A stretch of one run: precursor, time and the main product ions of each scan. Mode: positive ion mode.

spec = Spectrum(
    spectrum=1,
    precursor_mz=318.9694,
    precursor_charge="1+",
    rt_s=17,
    msms=[(80.9483,801),(82.9453,238),(135.0027,120),(138.9062,167),(140.9033,72),(191.0399,53),(203.0523,1000),(204.0558,68)]
)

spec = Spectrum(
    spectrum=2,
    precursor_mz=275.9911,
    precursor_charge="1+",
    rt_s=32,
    msms=[(196.0342,1000),(197.0375,119),(200.9847,51),(275.9907,123)]
)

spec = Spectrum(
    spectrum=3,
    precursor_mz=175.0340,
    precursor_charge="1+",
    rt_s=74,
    msms=[(88.9688,152),(97.0079,259),(106.9921,715),(125.0025,1000),(128.9507,726),(135.9452,263),(146.9612,298),(153.9556,124),(158.0027,318),(175.0339,343)]
)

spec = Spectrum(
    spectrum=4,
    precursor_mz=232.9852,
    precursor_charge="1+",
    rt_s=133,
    msms=[(76.0219,50),(88.0221,59),(96.9218,64),(125.9358,106),(153.0284,1000),(164.9205,203),(204.0195,61),(206.1294,66),(232.9852,728)]
)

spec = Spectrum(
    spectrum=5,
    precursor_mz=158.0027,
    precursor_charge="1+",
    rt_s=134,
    msms=[(55.9351,329),(78.9975,178),(97.0079,490),(106.9921,842),(113.9638,461),(125.0025,1000),(128.9507,590),(131.9741,170),(135.9451,282),(146.9611,188)]
)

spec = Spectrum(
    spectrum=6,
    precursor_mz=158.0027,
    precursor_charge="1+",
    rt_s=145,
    msms=[(55.9351,338),(90.9770,156),(97.0079,429),(106.9921,870),(113.9638,439),(125.0025,1000),(128.9507,548),(131.9741,196),(135.9452,272),(146.9612,178)]
)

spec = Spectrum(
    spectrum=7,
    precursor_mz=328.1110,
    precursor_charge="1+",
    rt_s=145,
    msms=[(80.9483,135),(106.9324,60),(112.1032,56),(113.0765,52),(124.9839,54),(134.9620,50),(208.8119,55),(264.8741,59),(313.0867,80),(328.1106,1000)]
)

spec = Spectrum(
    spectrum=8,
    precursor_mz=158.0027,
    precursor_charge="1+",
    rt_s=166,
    msms=[(55.9351,348),(78.9975,177),(90.9770,309),(97.0079,474),(106.9922,950),(113.9638,447),(125.0025,1000),(128.9507,469),(131.9742,196),(135.9453,208)]
)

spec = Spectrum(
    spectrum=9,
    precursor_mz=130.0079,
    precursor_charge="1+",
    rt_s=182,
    msms=[(78.9977,272),(84.0450,339),(84.0812,584),(87.0044,767),(88.0048,219),(88.0763,232),(97.0077,1000),(107.9509,263),(113.9638,664),(120.0238,240)]
)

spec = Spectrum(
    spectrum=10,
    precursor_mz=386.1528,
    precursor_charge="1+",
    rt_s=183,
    msms=[(149.0707,97),(282.1227,61),(295.1313,173),(296.1367,43),(297.1462,165),(297.9423,42),(298.1524,56),(328.1106,1000),(329.1137,164),(386.1526,490)]
)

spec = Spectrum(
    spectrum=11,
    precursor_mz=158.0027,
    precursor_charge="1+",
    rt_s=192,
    msms=[(55.9351,231),(78.9975,196),(90.9770,471),(97.0079,496),(106.9921,813),(113.9637,351),(125.0025,1000),(128.9507,381),(131.9741,194),(135.9453,188)]
)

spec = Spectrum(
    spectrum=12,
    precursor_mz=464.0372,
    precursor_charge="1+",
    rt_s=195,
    msms=[(80.9483,63),(149.0706,251),(204.0451,157),(282.1231,127),(297.1467,172),(320.1364,668),(321.1395,153),(328.1107,1000),(329.1138,221),(384.0805,85)]
)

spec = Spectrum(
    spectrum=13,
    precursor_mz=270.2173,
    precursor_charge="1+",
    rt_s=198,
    msms=[(80.9483,120),(82.9454,54),(135.0027,146),(188.1797,41),(210.1848,1000),(211.1884,197),(227.2110,196)]
)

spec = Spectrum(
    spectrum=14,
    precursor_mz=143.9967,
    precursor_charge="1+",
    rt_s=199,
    msms=[(72.0813,178),(79.0184,89),(84.9602,541),(88.0235,54),(100.1124,1000),(102.9705,79),(114.1153,368),(120.0236,148),(121.9662,228),(122.0193,67)]
)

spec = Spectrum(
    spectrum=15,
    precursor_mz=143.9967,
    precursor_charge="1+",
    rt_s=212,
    msms=[(62.9297,42),(72.0813,169),(84.9602,386),(100.1124,1000),(102.9704,72),(103.9558,52),(114.1152,314),(120.0236,107),(121.9661,244),(122.0193,62)]
)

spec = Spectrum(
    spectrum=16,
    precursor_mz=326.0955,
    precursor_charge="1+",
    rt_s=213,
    msms=[(80.9485,140),(82.9454,98),(109.0449,265),(165.1207,40),(166.9160,46),(178.1941,50),(262.1033,130),(291.1958,118),(311.0718,258),(326.0952,1000)]
)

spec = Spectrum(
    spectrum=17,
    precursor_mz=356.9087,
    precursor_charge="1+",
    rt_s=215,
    msms=[(61.0564,61),(72.0645,62),(80.9483,96),(86.9281,63),(90.9770,1000),(96.9220,107),(216.9516,69),(220.9344,593),(271.0660,72),(288.9210,232)]
)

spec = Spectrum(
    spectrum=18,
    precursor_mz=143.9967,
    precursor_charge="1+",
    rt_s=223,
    msms=[(58.0658,48),(72.0813,180),(84.9602,403),(100.1124,1000),(102.9706,79),(103.9559,71),(114.1153,292),(120.0237,112),(121.9662,331),(122.0194,55)]
)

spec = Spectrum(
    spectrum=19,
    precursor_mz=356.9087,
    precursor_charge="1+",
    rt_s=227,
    msms=[(80.9484,116),(90.9770,1000),(164.9203,55),(174.0089,52),(175.0746,57),(196.1952,61),(220.9342,583),(242.2750,50),(288.9213,266),(317.9666,53)]
)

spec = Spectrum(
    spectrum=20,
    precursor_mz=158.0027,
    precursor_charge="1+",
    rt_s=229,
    msms=[(55.9351,199),(72.0814,207),(78.9975,173),(90.9770,996),(97.0079,453),(106.9921,875),(113.9638,322),(125.0025,1000),(128.9507,259),(131.9742,157)]
)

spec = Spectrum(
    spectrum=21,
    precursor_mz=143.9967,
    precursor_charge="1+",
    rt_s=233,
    msms=[(62.9298,43),(72.0814,166),(84.9601,333),(100.1123,1000),(102.9705,73),(103.9558,87),(114.1152,252),(120.0236,107),(121.9662,342),(122.0192,60)]
)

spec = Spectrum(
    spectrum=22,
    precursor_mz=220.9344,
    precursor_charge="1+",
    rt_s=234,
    msms=[(90.9770,257),(119.0492,53),(163.0751,44),(178.1223,42),(181.0856,1000)]
)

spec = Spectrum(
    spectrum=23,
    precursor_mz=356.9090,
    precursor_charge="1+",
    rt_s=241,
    msms=[(80.9484,106),(82.9454,52),(90.9770,1000),(117.8542,48),(164.9207,62),(220.9342,651),(240.0665,52),(277.9995,49),(288.9216,166),(317.2183,62)]
)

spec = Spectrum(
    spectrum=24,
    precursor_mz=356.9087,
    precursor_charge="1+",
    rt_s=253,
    msms=[(80.9484,106),(82.9454,63),(90.9770,1000),(220.9343,673),(268.1530,57),(288.9070,57),(288.9209,273),(316.7820,66),(317.3543,62),(338.1836,58)]
)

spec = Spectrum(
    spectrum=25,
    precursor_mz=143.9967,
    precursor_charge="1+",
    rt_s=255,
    msms=[(62.9297,89),(72.0814,160),(84.9602,274),(100.1124,1000),(102.9706,46),(103.9558,163),(114.1153,167),(120.0237,60),(121.9662,678)]
)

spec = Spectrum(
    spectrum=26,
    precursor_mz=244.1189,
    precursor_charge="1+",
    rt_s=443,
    msms=[(72.0813,80),(107.0606,157),(107.9669,104),(116.9520,69),(162.0656,300),(162.9068,346),(180.9550,109),(191.9299,73),(226.1803,103),(244.1188,1000)]
)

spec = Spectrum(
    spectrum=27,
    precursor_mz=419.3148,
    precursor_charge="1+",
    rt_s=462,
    msms=[(57.0706,225),(71.0861,475),(85.1016,292),(149.0231,1000),(150.0264,97)]
)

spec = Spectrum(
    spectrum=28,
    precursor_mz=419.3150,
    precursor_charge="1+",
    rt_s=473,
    msms=[(57.0706,290),(71.0861,685),(85.1016,354),(149.0231,1000),(150.0264,107)]
)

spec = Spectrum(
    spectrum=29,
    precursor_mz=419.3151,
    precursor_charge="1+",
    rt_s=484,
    msms=[(57.0706,279),(71.0861,508),(85.1016,360),(149.0232,1000),(150.0265,116),(240.8064,40)]
)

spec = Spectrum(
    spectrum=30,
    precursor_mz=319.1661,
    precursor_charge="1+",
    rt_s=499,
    msms=[(90.9770,111),(184.8887,874),(252.8759,119),(319.1660,1000)]
)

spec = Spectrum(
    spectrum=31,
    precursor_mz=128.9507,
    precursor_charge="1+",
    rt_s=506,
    msms=[(77.9993,84),(86.0068,57),(87.0044,1000),(96.0096,129),(111.9685,51),(113.9638,750)]
)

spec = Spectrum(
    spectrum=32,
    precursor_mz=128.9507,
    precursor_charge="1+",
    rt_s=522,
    msms=[(77.9993,94),(84.0449,53),(84.0812,64),(86.0067,76),(87.0044,1000),(88.9529,64),(96.0096,126),(97.0079,183),(111.9685,53),(113.9638,799)]
)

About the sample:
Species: Homo sapiens
Mass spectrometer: Q Exactive
Material: blood plasma
Data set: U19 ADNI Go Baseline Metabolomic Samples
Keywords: plasma
Repository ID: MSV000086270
